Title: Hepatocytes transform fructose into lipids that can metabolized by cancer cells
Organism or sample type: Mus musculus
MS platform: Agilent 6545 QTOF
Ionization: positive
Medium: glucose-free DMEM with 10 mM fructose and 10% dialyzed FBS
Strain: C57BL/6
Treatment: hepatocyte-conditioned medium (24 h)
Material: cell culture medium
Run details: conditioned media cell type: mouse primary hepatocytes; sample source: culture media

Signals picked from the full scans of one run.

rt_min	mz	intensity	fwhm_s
3.38	456.3	3.3e2	3
3.39	880.8	2.8e2	4
3.40	716.4	5.5e2	19
3.40	1254.7	2.9e2	6
3.43	528.4	2.4e2	5
3.44	535.3	4.2e2	5
3.44	412.9	3.4e2	40
3.48	672.4	4.2e2	15
3.49	214.9	3.5e2	7
3.49	588.8	3.2e2	8
3.53	390.9	3.5e2	9
3.53	880.8	2.6e2	4
3.54	253.2	5.5e2	8
3.54	283.2	2.5e2	5
3.54	628.4	4.0e2	8
3.54	848.5	3.0e2	10
3.56	569.3	3.5e2	5
3.58	588.8	3.1e2	7
3.60	516.4	5.3e2	16
3.61	617.5	4.4e2	9
3.61	1474.7	4.3e2	58
3.62	502.4	3.8e2	13
3.64	760.5	3.3e2	13
3.64	1342.7	3.0e2	3
3.65	226.3	3.6e2	6
3.68	716.4	2.6e2	6
3.72	332.3	4.8e2	4
3.75	1672.6	2.6e2	4
3.78	362.3	5.0e2	12
3.78	175.1	3.3e2	5
3.80	258.3	4.8e2	9
3.82	265.3	3.8e2	3
3.83	617.4	3.8e2	4
3.83	1452.7	3.4e2	8
3.83	467.4	3.5e2	6
3.84	814.8	2.4e2	4
3.85	390.9	4.1e2	10
3.85	1496.6	3.9e2	38
3.85	610.8	3.9e2	10
3.87	566.8	2.8e2	6
3.88	848.5	2.8e2	7
3.89	214.9	3.3e2	17
3.89	546.4	2.9e2	4
3.93	588.8	4.1e2	13
3.93	283.3	3.0e2	5
3.94	423.3	5.5e2	7
3.97	521.3	5.0e2	9
3.98	529.4	3.6e2	13
3.98	786.8	2.9e2	6
4.00	401.3	4.4e2	5
4.04	214.9	3.2e2	7
4.04	502.4	2.9e2	4
4.06	336.3	4.6e2	5
4.07	1496.6	3.0e2	5
4.07	447.2	4.5e2	6
4.08	390.9	4.5e2	30
4.08	422.4	3.1e2	5
4.09	848.5	3.9e2	28
4.11	534.3	3.8e2	6
4.13	760.5	3.2e2	3
4.13	529.4	3.0e2	5
4.15	716.4	3.0e2	9
4.17	990.7	3.2e2	5
4.17	786.8	2.8e2	3
4.21	1166.7	3.4e2	7
4.22	214.9	3.8e2	4
4.22	1518.6	3.3e2	3
4.22	566.8	3.1e2	17
4.22	854.6	4.0e2	9
4.30	284.3	5.4e2	10
4.31	370.1	2.8e2	4
4.31	810.6	3.8e2	12
4.31	610.8	3.8e2	4
4.32	412.9	3.8e2	8
4.32	990.7	3.4e2	11
4.32	516.4	3.3e2	7
4.32	1342.7	2.9e2	10
4.33	1496.6	3.4e2	17
4.36	543.3	2.7e2	4
4.38	766.5	4.4e2	13
4.38	214.9	3.5e2	14
4.38	892.5	2.8e2	9
4.39	373.4	3.2e2	5
4.41	688.5	3.9e2	14
4.41	638.8	2.5e2	5
4.44	716.4	2.9e2	3
4.45	610.8	2.5e2	2
4.48	722.5	5.3e2	12
4.48	290.2	4.0e2	6
4.48	497.3	3.3e2	4
4.48	786.8	2.9e2	4
4.51	1166.7	3.6e2	12
4.51	286.3	3.0e2	9
4.51	814.8	2.5e2	4
4.52	592.4	3.1e2	7
4.55	644.5	5.5e2	15
4.55	228.2	3.8e2	5
4.56	588.8	3.8e2	42
4.56	601.5	3.6e2	5
4.56	573.9	3.0e2	5
4.58	635.5	3.0e2	7
4.58	383.1	3.0e2	4
4.58	572.4	2.8e2	7
4.58	566.8	2.7e2	5
4.65	1496.6	3.3e2	11
4.66	638.8	2.8e2	3
4.69	412.9	4.7e2	32
4.69	214.9	3.2e2	4
4.70	557.4	3.8e2	11
4.72	704.9	3.2e2	3
4.72	1496.6	3.1e2	9
4.75	440.4	3.1e2	4
4.75	469.4	4.3e2	16
4.82	716.4	3.5e2	12
4.83	1166.7	3.1e2	13
4.85	572.4	2.8e2	7
4.86	952.6	3.0e2	11
4.86	528.4	2.7e2	4
4.92	1496.6	3.4e2	2
4.94	908.6	3.5e2	16
4.94	638.8	3.8e2	19
4.94	214.9	3.1e2	8
4.95	864.5	3.9e2	19
4.95	1166.7	3.4e2	8
4.96	501.4	3.7e2	8
4.96	588.8	3.6e2	45
4.97	284.3	3.9e2	8
4.97	610.8	2.8e2	13
4.98	572.4	3.1e2	4
4.98	281.3	2.6e2	4
4.99	1276.7	3.6e2	20
4.99	458.3	4.6e2	9
5.00	380.3	4.6e2	14
5.00	990.7	4.0e2	32
5.04	1342.7	2.8e2	7
5.05	286.3	4.1e2	9
5.07	484.4	3.2e2	2
5.07	704.9	2.9e2	6
5.08	820.5	3.9e2	10
5.09	528.4	3.0e2	9
5.10	214.9	3.3e2	6
5.14	390.9	4.6e2	10
5.14	702.5	3.4e2	15
5.14	501.4	4.4e2	9
5.15	820.5	2.8e2	5
5.19	257.3	3.6e2	7
5.19	610.8	3.4e2	10
5.19	440.4	2.9e2	5
5.19	515.4	2.5e2	2
5.19	644.5	3.6e2	3
5.20	572.4	3.8e2	5
5.21	1342.7	3.1e2	12
5.21	462.8	2.5e2	3
5.22	1166.7	4.4e2	14
5.23	1496.6	3.3e2	7
5.24	214.9	4.0e2	4
5.24	528.4	2.8e2	5
5.25	434.9	2.7e2	5
5.25	732.4	2.7e2	4
5.26	672.4	3.1e2	10
5.27	412.9	4.4e2	48
5.28	638.8	3.9e2	13
5.28	616.5	3.0e2	10
5.30	600.5	4.5e2	9
5.30	515.4	4.4e2	15
5.30	936.6	3.1e2	7
5.31	501.4	4.3e2	24
5.31	1276.7	3.3e2	4
5.31	610.8	2.9e2	3
5.38	556.4	4.4e2	12
5.38	484.4	2.7e2	4
5.40	434.8	3.8e2	20
5.45	543.3	2.9e2	4
5.45	462.8	2.4e2	5
5.47	716.4	4.6e2	107
5.47	528.4	3.8e2	18
5.47	1496.6	2.7e2	5
5.48	672.4	3.0e2	7
5.48	390.9	3.0e2	11
5.48	571.5	4.2e2	17
5.49	936.6	2.8e2	3
5.51	440.4	2.7e2	6
5.52	515.4	4.2e2	9
5.53	786.8	3.2e2	5
5.53	572.4	3.0e2	8
5.54	527.4	4.8e2	20
5.54	1276.7	3.2e2	3
5.55	299.3	4.1e2	2
5.55	1342.7	3.3e2	12
5.57	214.9	4.6e2	16
5.57	902.8	3.3e2	16
5.58	660.5	3.2e2	5
5.63	468.4	5.4e2	11
5.66	588.8	3.4e2	11
5.66	257.3	2.6e2	3
5.68	672.4	3.1e2	11
5.70	424.4	4.2e2	12
5.72	892.5	4.0e2	60
5.72	610.8	3.8e2	20
5.72	616.5	2.8e2	7
5.72	572.4	2.7e2	5
5.73	462.8	3.2e2	5
5.73	264.9	3.0e2	4
5.75	286.3	4.3e2	7
5.75	660.6	3.3e2	7
5.75	499.3	3.2e2	4
5.75	434.8	2.9e2	10
5.75	936.6	2.7e2	4
5.77	515.4	4.0e2	7
5.78	512.4	3.3e2	5
5.79	501.4	4.4e2	23
5.79	528.4	3.2e2	5
5.79	484.4	3.0e2	8
5.82	902.8	3.3e2	6
5.82	314.3	3.0e2	3
5.82	572.4	4.0e2	4
5.84	616.5	3.6e2	10
5.87	848.5	5.0e2	261
5.90	421.4	2.3e2	4
5.91	468.4	5.2e2	7
5.91	515.4	3.6e2	12
5.91	440.4	3.1e2	7
5.92	425.2	2.4e2	3
5.93	214.9	3.2e2	8
5.94	902.8	3.2e2	12
5.95	952.6	2.9e2	3
5.96	660.5	3.0e2	3
5.96	936.6	2.9e2	7
5.97	257.3	3.5e2	4
5.97	820.5	3.0e2	4
5.97	1342.7	2.8e2	13
6.01	424.4	5.0e2	6
6.03	264.9	3.7e2	4
6.05	760.5	5.3e2	322
6.06	616.5	3.0e2	7
6.08	214.9	3.7e2	8
6.10	440.4	3.1e2	7
6.10	952.6	2.8e2	13
6.11	572.4	3.4e2	15
6.15	864.5	3.6e2	20
6.15	380.3	3.0e2	5
6.16	337.3	5.3e2	9
6.16	528.4	3.7e2	19
6.16	377.3	3.7e2	26
6.16	672.4	3.2e2	22
6.16	908.6	3.1e2	10
6.16	390.9	2.5e2	3
6.16	434.8	3.6e2	34
6.16	501.4	2.6e2	4
6.17	786.8	3.1e2	2
6.18	455.5	2.7e2	5
6.20	658.5	3.8e2	10
6.21	515.4	3.2e2	17
6.21	892.5	3.5e2	5
6.21	936.6	2.9e2	8
6.23	298.3	3.7e2	6
6.23	572.4	3.1e2	7
6.24	1342.7	3.4e2	3
6.24	214.9	3.1e2	4
6.25	1100.8	4.3e2	46
6.25	610.8	3.4e2	18
6.25	616.5	2.7e2	2
6.27	588.8	3.6e2	7
6.30	281.3	3.7e2	4
6.30	489.2	4.4e2	5
6.30	908.6	3.2e2	13
6.32	952.6	2.9e2	4
6.36	1166.7	4.5e2	114
6.36	892.5	3.6e2	7
6.36	264.9	2.8e2	4
6.38	572.4	3.0e2	4
6.38	936.6	2.7e2	3
6.39	614.5	5.5e2	13
6.40	820.5	4.7e2	7
6.40	484.4	3.7e2	12
6.40	1342.7	3.2e2	9
6.40	672.4	3.3e2	9
6.42	515.4	3.5e2	4
6.45	1298.7	3.0e2	7
6.45	335.3	2.3e2	4
6.45	390.9	3.5e2	9
6.45	374.3	2.9e2	7
6.47	257.3	3.9e2	16
6.48	501.4	3.0e2	4
6.48	237.1	2.8e2	5
6.49	453.4	4.4e2	9
6.50	486.3	3.6e2	5
6.51	484.4	2.6e2	5
6.54	390.9	3.0e2	3
6.55	672.4	2.9e2	7
6.55	776.5	2.5e2	2
6.57	425.2	2.7e2	4
6.58	588.8	3.1e2	6
6.58	908.6	2.6e2	4
6.59	952.6	3.3e2	10
6.59	660.6	2.6e2	5
6.61	264.9	3.0e2	6
6.63	722.5	2.7e2	7
6.64	440.4	2.9e2	4
6.64	1342.7	2.8e2	9
6.65	820.5	3.7e2	27
6.65	501.4	2.4e2	5
6.66	352.3	3.3e2	5
6.67	293.3	4.7e2	6
6.67	257.3	2.9e2	4
6.68	528.4	3.9e2	39
6.68	892.5	3.4e2	31
6.69	390.9	3.1e2	8
6.71	412.9	4.7e2	114
6.74	264.9	3.7e2	2
6.76	321.2	4.2e2	6
6.79	1320.7	4.1e2	21
6.79	588.8	3.3e2	5
6.79	672.4	3.3e2	12
6.80	864.5	4.1e2	43
6.81	498.3	5.3e2	9
6.82	434.8	3.8e2	7
6.83	440.4	5.2e2	6
6.83	610.8	4.3e2	25
6.83	660.6	2.4e2	6
6.84	239.1	2.6e2	6
6.87	564.6	2.9e2	3
6.89	908.6	3.4e2	6
6.89	484.4	3.0e2	4
6.91	572.4	3.5e2	33
6.91	616.5	2.9e2	17
6.93	952.6	3.2e2	11
6.93	501.4	2.7e2	7
6.94	836.8	2.8e2	8
6.98	908.6	2.8e2	2
6.99	440.4	3.1e2	5
7.00	528.9	3.7e2	18
7.00	284.3	3.4e2	8
7.00	1342.7	2.9e2	9
7.01	411.2	3.8e2	5
7.01	264.9	3.3e2	7
7.01	616.5	3.2e2	4
7.03	588.8	2.9e2	4
7.03	394.4	3.8e2	4
7.06	434.8	3.9e2	14
7.08	1320.7	3.1e2	3
7.12	660.5	4.2e2	5
7.12	1100.8	3.8e2	35
7.13	572.4	3.7e2	19
7.14	660.8	2.8e2	3
7.15	390.9	3.0e2	12
7.16	524.4	3.9e2	5
7.20	257.3	3.4e2	8
7.20	372.4	3.1e2	6
7.21	672.4	3.2e2	8
7.22	716.4	3.9e2	44
7.22	1012.7	3.2e2	4
7.23	820.5	3.3e2	18
7.24	864.5	3.5e2	2
7.27	836.8	3.4e2	16
7.27	462.8	5.0e2	91
7.27	1342.7	3.5e2	7
7.29	610.8	3.9e2	53
7.29	456.8	3.1e2	4
7.30	616.5	3.5e2	11
7.31	892.5	3.8e2	29
7.33	214.9	3.3e2	5
7.34	528.4	3.0e2	7
7.35	528.9	3.8e2	23
7.37	727.4	4.7e2	6
7.37	820.5	3.4e2	8
7.37	919.6	5.1e2	7
7.38	936.6	2.8e2	6
7.39	390.9	3.6e2	7
7.39	528.4	3.2e2	3
7.40	696.4	3.9e2	7
7.40	484.4	3.0e2	7
7.42	697.3	3.7e2	6
7.43	864.5	3.5e2	5
7.44	430.4	3.9e2	5
7.44	776.5	2.3e2	3
7.45	588.8	3.3e2	5
7.46	214.9	3.1e2	4
7.47	564.6	3.3e2	4
7.47	836.8	3.1e2	6
7.49	584.5	2.9e2	7
7.52	616.5	4.6e2	17
7.52	952.6	2.6e2	4
7.53	990.7	5.3e2	375
7.53	484.4	4.0e2	5
7.55	572.4	3.4e2	12
7.56	864.5	3.0e2	10
7.57	281.3	3.8e2	6
7.57	1012.7	3.1e2	25
7.57	672.4	2.9e2	13
7.62	584.5	3.6e2	6
7.64	1320.7	3.3e2	4
7.64	936.6	2.9e2	8
7.65	354.3	4.1e2	10
7.65	908.6	3.3e2	8
7.66	540.4	4.3e2	9
7.66	281.3	3.5e2	3
7.69	257.3	4.8e2	20
7.69	572.4	3.2e2	6
7.70	236.9	3.2e2	6
